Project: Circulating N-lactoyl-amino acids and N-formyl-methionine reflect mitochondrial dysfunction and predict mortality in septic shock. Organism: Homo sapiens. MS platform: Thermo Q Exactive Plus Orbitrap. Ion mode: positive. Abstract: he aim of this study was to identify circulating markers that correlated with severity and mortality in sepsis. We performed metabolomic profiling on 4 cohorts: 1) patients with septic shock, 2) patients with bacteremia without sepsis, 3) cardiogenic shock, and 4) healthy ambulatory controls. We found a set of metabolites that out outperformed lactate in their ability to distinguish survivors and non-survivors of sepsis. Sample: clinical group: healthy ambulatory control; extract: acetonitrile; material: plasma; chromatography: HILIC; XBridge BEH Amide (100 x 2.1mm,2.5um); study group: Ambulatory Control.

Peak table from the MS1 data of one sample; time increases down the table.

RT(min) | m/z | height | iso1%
5.49 | 667.262 | 8.1e4 | -
5.49 | 121.916 | 8.1e4 | -
5.51 | 132.066 | 9.1e5 | -
5.51 | 77.927 | 5.1e5 | -
5.51 | 84.911 | 4.4e5 | -
5.51 | 207.978 | 4.0e5 | -
5.51 | 114.893 | 3.3e5 | -
5.51 | 695.785 | 3.0e5 | -
5.51 | 753.827 | 2.8e5 | -
5.51 | 854.815 | 2.2e5 | -
5.51 | 758.837 | 2.1e5 | -
5.51 | 365.916 | 1.9e5 | -
5.51 | 894.751 | 1.9e5 | -
5.51 | 86.909 | 1.8e5 | -
5.51 | 793.762 | 1.8e5 | -
5.51 | 755.827 | 1.7e5 | -
5.51 | 464.887 | 1.7e5 | -
5.51 | 417.887 | 1.6e5 | -
5.51 | 265.035 | 1.4e5 | -
5.51 | 662.859 | 1.4e5 | -
5.51 | 634.783 | 1.4e5 | -
5.51 | 123.920 | 1.3e5 | -
5.51 | 79.990 | 1.2e5 | -
5.51 | 169.972 | 1.1e5 | -
5.51 | 534.824 | 1.0e5 | -
5.51 | 516.830 | 9.4e4 | -
5.51 | 79.925 | 9.3e4 | -
5.51 | 139.914 | 6.6e4 | -
5.53 | 396.967 | 9.2e5 | -
5.53 | 319.910 | 8.3e5 | -
5.53 | 687.888 | 7.0e5 | -
5.53 | 589.911 | 6.8e5 | -
5.53 | 404.866 | 6.4e5 | -
5.53 | 464.906 | 6.3e5 | -
5.53 | 224.943 | 5.9e5 | -
5.53 | 221.933 | 5.5e5 | -
5.53 | 401.856 | 5.3e5 | -
5.53 | 491.934 | 5.3e5 | -
5.53 | 690.897 | 5.3e5 | -
5.53 | 756.838 | 4.2e5 | -
5.53 | 395.955 | 4.1e5 | -
5.53 | 297.978 | 3.9e5 | -
5.53 | 592.921 | 3.9e5 | -
5.53 | 494.944 | 3.8e5 | -
5.53 | 306.889 | 3.2e5 | -
5.53 | 698.796 | 3.0e5 | -
5.53 | 591.910 | 3.0e5 | -
5.53 | 321.908 | 2.7e5 | -
5.53 | 406.864 | 2.6e5 | -
5.53 | 692.898 | 2.5e5 | -
5.53 | 684.877 | 2.4e5 | -
5.53 | 796.772 | 2.3e5 | -
5.53 | 499.832 | 2.3e5 | -
5.53 | 586.900 | 2.3e5 | -
5.53 | 366.911 | 2.2e5 | -
5.53 | 562.863 | 2.1e5 | -
5.53 | 493.932 | 2.0e5 | -
5.53 | 488.924 | 2.0e5 | -
5.53 | 270.950 | 1.8e5 | -
5.53 | 600.819 | 1.8e5 | -
5.53 | 403.854 | 1.7e5 | -
5.53 | 363.900 | 1.6e5 | -
5.53 | 657.828 | 1.4e5 | -
5.53 | 597.809 | 1.4e5 | -
5.53 | 564.881 | 1.2e5 | -
5.53 | 616.851 | 1.2e5 | -
5.53 | 348.957 | 1.2e5 | -
5.53 | 359.845 | 9.5e4 | -
5.53 | 697.786 | 7.0e4 | -
5.55 | 292.970 | 4.7e5 | -
5.55 | 390.947 | 4.4e5 | -
5.55 | 689.888 | 3.7e5 | -
5.55 | 502.842 | 3.2e5 | -
5.55 | 398.965 | 2.5e5 | -
5.55 | 303.879 | 2.4e5 | -
5.55 | 368.926 | 2.2e5 | -
5.55 | 300.988 | 2.2e5 | -
5.55 | 172.973 | 2.0e5 | -
5.55 | 621.948 | 1.8e5 | -
5.55 | 504.841 | 1.7e5 | -
5.55 | 420.897 | 1.7e5 | -
5.55 | 226.941 | 1.4e5 | -
5.55 | 515.864 | 1.2e5 | -
5.55 | 136.961 | 1.1e5 | -
5.55 | 461.878 | 1.1e5 | -
5.55 | 504.822 | 9.0e4 | -
5.55 | 345.947 | 8.2e4 | -
5.55 | 602.818 | 7.2e4 | -
5.57 | 403.942 | 6.7e5 | -
5.57 | 343.981 | 6.3e5 | -
5.57 | 338.002 | 5.5e5 | -
5.57 | 334.992 | 3.9e5 | -
5.57 | 155.041 | 3.5e5 | -
5.57 | 501.919 | 3.4e5 | -
5.57 | 136.993 | 3.2e5 | -
5.57 | 94.926 | 2.1e5 | -
5.57 | 441.958 | 2.0e5 | -
5.57 | 178.865 | 1.2e5 | -
5.57 | 247.943 | 8.6e4 | -
5.57 | 176.953 | 8.4e4 | -
5.57 | 748.762 | 7.4e4 | -
5.59 | 308.984 | 5.6e5 | -
5.59 | 307.963 | 5.3e5 | -
5.59 | 245.944 | 4.6e5 | -
5.59 | 213.005 | 4.6e5 | -
5.59 | 227.949 | 3.3e5 | -
5.59 | 133.074 | 2.4e5 | -
5.59 | 171.030 | 2.3e5 | -
5.59 | 136.099 | 1.5e5 | -
5.59 | 345.900 | 1.3e5 | -
5.59 | 140.918 | 1.1e5 | -
5.59 | 96.934 | 7.4e4 | -
5.59 | 443.877 | 6.6e4 | -
5.61 | 208.048 | 6.6e5 | -
5.61 | 138.919 | 6.2e5 | -
5.61 | 474.764 | 2.1e5 | -
5.61 | 241.095 | 1.9e5 | -
5.61 | 572.741 | 1.8e5 | -
5.61 | 176.886 | 1.7e5 | -
5.61 | 378.785 | 1.3e5 | -
5.61 | 180.878 | 1.1e5 | -
5.61 | 476.762 | 1.1e5 | -
5.63 | 276.832 | 5.9e5 | -
5.63 | 396.022 | 5.3e5 | -
5.63 | 178.951 | 4.0e5 | -
5.63 | 412.764 | 3.8e5 | -
5.63 | 316.785 | 3.5e5 | -
5.63 | 210.122 | 3.3e5 | -
5.63 | 234.840 | 3.2e5 | -
5.63 | 294.095 | 2.2e5 | -
5.63 | 201.066 | 2.1e5 | -
5.63 | 370.753 | 2.0e5 | -
5.63 | 152.037 | 2.0e5 | -
5.63 | 414.743 | 1.8e5 | -
5.63 | 278.830 | 1.7e5 | -
5.63 | 414.762 | 1.2e5 | -
5.63 | 338.832 | 1.1e5 | -
5.63 | 189.993 | 1.1e5 | -
5.63 | 205.086 | 1.0e5 | -
5.63 | 514.699 | 1.0e5 | -
5.63 | 128.071 | 1.0e5 | -
5.63 | 88.039 | 8.0e4 | -
5.63 | 97.040 | 6.1e4 | -
5.65 | 118.061 | 8.0e5 | -
5.65 | 232.842 | 7.5e5 | -
5.65 | 197.975 | 7.4e5 | -
5.65 | 376.788 | 4.5e5 | -
5.65 | 293.954 | 4.3e5 | -
5.65 | 175.108 | 3.6e5 | -
5.65 | 288.075 | 2.9e5 | -
5.65 | 476.743 | 2.0e5 | -
5.65 | 124.087 | 1.7e5 | -
5.65 | 213.063 | 1.7e5 | -
5.65 | 111.055 | 1.0e5 | -
5.65 | 125.071 | 9.9e4 | -
5.65 | 116.107 | 9.5e4 | -
5.67 | 163.110 | 8.8e5 | -
5.67 | 172.166 | 7.8e5 | -
5.67 | 102.091 | 6.7e5 | -
5.67 | 111.148 | 4.1e5 | -
5.67 | 246.237 | 3.7e5 | -
5.67 | 355.011 | 3.5e5 | -
5.67 | 84.044 | 2.4e5 | -
5.67 | 229.155 | 1.2e5 | -
5.69 | 85.028 | 2.2e5 | -
5.71 | 83.060 | 2.3e5 | -
5.73 | 282.071 | 8.5e5 | -
5.73 | 636.945 | 8.4e5 | -
5.73 | 357.157 | 8.1e5 | -
5.73 | 718.948 | 7.4e5 | -
5.73 | 348.100 | 7.3e5 | -
5.73 | 122.964 | 7.1e5 | -
5.73 | 410.038 | 7.0e5 | -
5.73 | 430.103 | 6.7e5 | -
5.73 | 546.955 | 6.3e5 | -
5.73 | 439.160 | 4.7e5 | -
5.73 | 628.958 | 4.7e5 | -
5.73 | 339.038 | 3.8e5 | -
5.73 | 361.019 | 2.9e5 | -
5.74 | 257.143 | 7.4e5 | -
5.74 | 299.983 | 6.0e5 | -
5.74 | 135.977 | 5.7e5 | -
5.74 | 492.041 | 5.2e5 | -
5.74 | 78.046 | 4.3e5 | -
5.74 | 587.475 | 3.9e5 | -
5.74 | 159.996 | 2.8e5 | -
5.74 | 347.963 | 2.7e5 | -
5.74 | 521.162 | 1.5e5 | -
5.76 | 244.006 | 8.8e5 | -
5.76 | 471.976 | 8.5e5 | -
5.76 | 76.039 | 8.2e5 | -
5.76 | 391.980 | 6.9e5 | -
5.76 | 717.985 | 6.9e5 | -
5.76 | 147.022 | 6.3e5 | -
5.76 | 616.496 | 6.0e5 | -
5.76 | 858.031 | 5.9e5 | -
5.76 | 657.498 | 5.9e5 | 59
5.76 | 535.497 | 5.8e5 | -
5.76 | 555.986 | 5.7e5 | -
5.76 | 799.987 | 5.5e5 | -
5.76 | 473.983 | 5.2e5 | -
5.76 | 575.976 | 4.8e5 | -
5.76 | 669.479 | 4.5e5 | -
5.76 | 269.145 | 4.5e5 | -
5.76 | 650.995 | 4.5e5 | -
5.76 | 301.990 | 4.4e5 | -
5.76 | 104.957 | 4.2e5 | -
5.76 | 637.988 | 4.1e5 | -
5.76 | 780.504 | 4.0e5 | -
5.76 | 751.480 | 3.7e5 | -
5.76 | 860.036 | 3.3e5 | -
5.76 | 187.080 | 3.3e5 | -
5.76 | 719.990 | 3.3e5 | -
5.76 | 616.977 | 3.2e5 | -
5.76 | 505.473 | 3.1e5 | -
5.76 | 881.990 | 2.6e5 | -
5.76 | 657.978 | 2.0e5 | -
5.76 | 123.003 | 2.0e5 | -
5.76 | 751.962 | 2.0e5 | -
5.78 | 75.444 | 8.6e5 | -
5.78 | 268.975 | 8.2e5 | -
5.78 | 696.030 | 7.8e5 | -
5.78 | 785.479 | 7.3e5 | -
5.78 | 575.495 | 7.2e5 | -
5.78 | 776.027 | 7.0e5 | -
5.78 | 104.986 | 6.4e5 | -
5.78 | 778.032 | 5.6e5 | -
5.78 | 576.498 | 5.0e5 | -
5.78 | 698.500 | 4.7e5 | -
5.78 | 104.980 | 4.7e5 | -
5.78 | 710.480 | 4.1e5 | -
5.78 | 186.981 | 4.1e5 | -
5.78 | 546.474 | 4.0e5 | -
5.78 | 628.477 | 3.7e5 | -
5.78 | 301.035 | 3.6e5 | -
5.78 | 862.505 | 3.5e5 | -
5.78 | 669.959 | 2.8e5 | -
5.78 | 169.980 | 2.3e5 | -
5.78 | 212.973 | 1.9e5 | -
5.78 | 600.018 | 1.7e5 | -
5.80 | 336.986 | 8.5e5 | -
5.80 | 104.987 | 7.0e5 | -
5.80 | 172.980 | 6.9e5 | -
5.80 | 186.983 | 5.5e5 | -
5.80 | 739.501 | 2.1e5 | -
5.80 | 829.004 | 1.9e5 | -
5.82 | 896.002 | 8.1e5 | -
5.82 | 937.003 | 7.7e5 | -
5.82 | 884.023 | 6.9e5 | -
5.82 | 949.485 | 4.1e5 | -
5.82 | 105.001 | 3.9e5 | -
5.82 | 298.025 | 3.7e5 | -
5.82 | 989.984 | 3.6e5 | 66
5.82 | 884.522 | 3.5e5 | -
5.82 | 786.985 | 2.9e5 | -
5.82 | 698.980 | 2.9e5 | -
5.82 | 826.981 | 2.7e5 | -
5.82 | 978.507 | 2.5e5 | -
5.82 | 135.003 | 2.3e5 | -
5.82 | 937.504 | 2.3e5 | -
5.82 | 253.974 | 2.0e5 | -
5.82 | 442.950 | 1.7e5 | -
5.84 | 732.497 | 9.1e5 | 46
5.84 | 907.982 | 9.0e5 | 57
5.84 | 720.017 | 8.9e5 | 20
5.84 | 826.480 | 8.2e5 | -
5.84 | 802.020 | 8.2e5 | 71
5.84 | 500.992 | 7.3e5 | -
5.84 | 128.948 | 6.7e5 | -
5.84 | 638.012 | 5.8e5 | 40
5.84 | 978.003 | 5.1e5 | -
5.84 | 855.501 | 4.7e5 | -
5.84 | 84.556 | 4.6e5 | -
5.84 | 78.107 | 4.4e5 | -
5.84 | 761.517 | 3.8e5 | -
5.84 | 896.502 | 3.5e5 | -
5.84 | 961.466 | 3.4e5 | -
5.84 | 93.667 | 3.4e5 | -
5.84 | 87.218 | 2.9e5 | -
5.84 | 534.975 | 2.8e5 | -
5.84 | 533.908 | 2.2e5 | -
5.84 | 354.009 | 2.0e5 | -
5.84 | 763.942 | 1.5e5 | -
5.86 | 90.977 | 8.1e5 | -
5.86 | 228.022 | 7.2e5 | -
5.86 | 720.516 | 3.3e5 | -
5.86 | 292.976 | 3.2e5 | -
5.86 | 966.023 | 3.1e5 | -
5.86 | 843.519 | 2.2e5 | -
5.86 | 391.997 | 2.0e5 | -
5.88 | 229.155 | 6.9e5 | -
5.88 | 268.948 | 4.9e5 | -
5.88 | 244.954 | 4.6e5 | -
5.88 | 488.010 | 4.4e5 | -
5.88 | 251.137 | 3.7e5 | -
5.88 | 747.001 | 3.2e5 | -
5.90 | 687.103 | 9.2e5 | -
5.90 | 789.022 | 9.2e5 | 25
5.90 | 377.028 | 8.4e5 | -
5.90 | 693.017 | 7.8e5 | -
5.90 | 663.995 | 7.4e5 | -
5.90 | 871.026 | 7.0e5 | -
5.90 | 499.989 | 6.9e5 | -
5.90 | 929.068 | 6.8e5 | -
5.90 | 622.996 | 6.5e5 | -
5.90 | 253.015 | 6.4e5 | -
5.90 | 541.033 | 6.1e5 | -
5.90 | 459.031 | 6.0e5 | -
5.90 | 603.034 | 5.3e5 | -
5.90 | 552.971 | 5.3e5 | -
5.90 | 734.018 | 5.2e5 | -
5.90 | 593.973 | 5.1e5 | -
5.90 | 716.977 | 5.1e5 | -
5.90 | 371.020 | 5.0e5 | -
5.90 | 745.999 | 4.6e5 | 45
5.90 | 566.974 | 4.6e5 | -
5.90 | 775.019 | 4.4e5 | -
5.90 | 611.515 | 4.4e5 | -
5.90 | 101.071 | 4.3e5 | -
5.90 | 511.970 | 4.3e5 | -
5.90 | 400.989 | 4.3e5 | -
5.90 | 953.027 | 4.1e5 | -
5.90 | 652.516 | 4.0e5 | -
5.90 | 675.975 | 3.5e5 | -
5.90 | 730.980 | 3.5e5 | -
5.90 | 769.106 | 3.4e5 | -
5.90 | 482.991 | 3.4e5 | -
5.90 | 828.000 | 3.3e5 | -
5.90 | 318.987 | 3.2e5 | -
5.90 | 640.034 | 2.9e5 | -
5.90 | 170.056 | 2.8e5 | -
5.90 | 869.000 | 2.5e5 | -
5.90 | 171.076 | 2.5e5 | -
5.92 | 816.020 | 3.4e5 | -
5.92 | 104.984 | 2.8e5 | -
5.92 | 880.983 | 2.8e5 | -
5.92 | 80.948 | 1.8e5 | -
5.94 | 528.053 | 4.6e5 | -
5.94 | 634.974 | 4.4e5 | -
5.94 | 269.031 | 3.0e5 | -
5.96 | 446.049 | 5.6e5 | -
5.96 | 610.055 | 5.3e5 | -
5.96 | 304.026 | 2.8e5 | -
5.96 | 745.623 | 2.1e5 | -
5.96 | 745.657 | 1.5e5 | -
5.97 | 106.050 | 9.1e5 | -
5.97 | 396.023 | 8.1e5 | -
5.97 | 399.033 | 8.0e5 | -
5.97 | 478.025 | 7.8e5 | -
5.97 | 563.038 | 6.7e5 | -
5.97 | 481.036 | 6.5e5 | -
5.97 | 340.991 | 6.5e5 | -
5.97 | 422.994 | 4.8e5 | -
5.97 | 253.999 | 4.6e5 | -
5.97 | 269.147 | 4.6e5 | -
5.97 | 665.993 | 3.2e5 | -
5.97 | 669.003 | 2.8e5 | -
5.97 | 824.970 | 2.2e5 | -
5.97 | 920.967 | 1.8e5 | -
5.97 | 592.005 | 1.5e5 | -
5.99 | 560.029 | 7.6e5 | -
5.99 | 105.028 | 7.0e5 | -
5.99 | 110.071 | 6.1e5 | -
5.99 | 337.981 | 6.0e5 | -
5.99 | 75.444 | 4.8e5 | -
5.99 | 419.983 | 4.7e5 | -
5.99 | 257.009 | 4.4e5 | -
5.99 | 645.041 | 4.2e5 | -
5.99 | 251.983 | 3.7e5 | -
5.99 | 583.991 | 3.4e5 | -
5.99 | 281.009 | 3.1e5 | -
5.99 | 501.987 | 2.9e5 | -
5.99 | 84.556 | 2.9e5 | -
5.99 | 561.480 | 2.8e5 | -
5.99 | 111.055 | 2.5e5 | -
5.99 | 587.000 | 2.5e5 | -
5.99 | 269.062 | 1.9e5 | -
5.99 | 773.999 | 1.8e5 | -
5.99 | 551.003 | 1.7e5 | -
6.01 | 341.031 | 9.1e5 | -
6.01 | 155.043 | 8.3e5 | -
6.01 | 259.028 | 7.7e5 | -
6.01 | 133.061 | 7.4e5 | -
6.01 | 128.949 | 6.6e5 | -
6.01 | 296.066 | 6.4e5 | -
6.01 | 423.033 | 3.6e5 | -
6.01 | 78.107 | 3.5e5 | -
6.01 | 587.039 | 3.0e5 | -
6.01 | 446.995 | 2.8e5 | -
6.01 | 973.947 | 2.1e5 | -
6.01 | 118.086 | 1.4e5 | -
6.03 | 128.958 | 8.7e5 | -
6.03 | 250.102 | 7.7e5 | -
6.03 | 365.031 | 3.8e5 | -
6.03 | 226.998 | 3.5e5 | -
6.03 | 505.036 | 3.1e5 | -
6.03 | 414.109 | 2.8e5 | -
6.03 | 109.026 | 2.8e5 | -
6.03 | 332.106 | 2.2e5 | -
6.03 | 459.948 | 2.2e5 | -
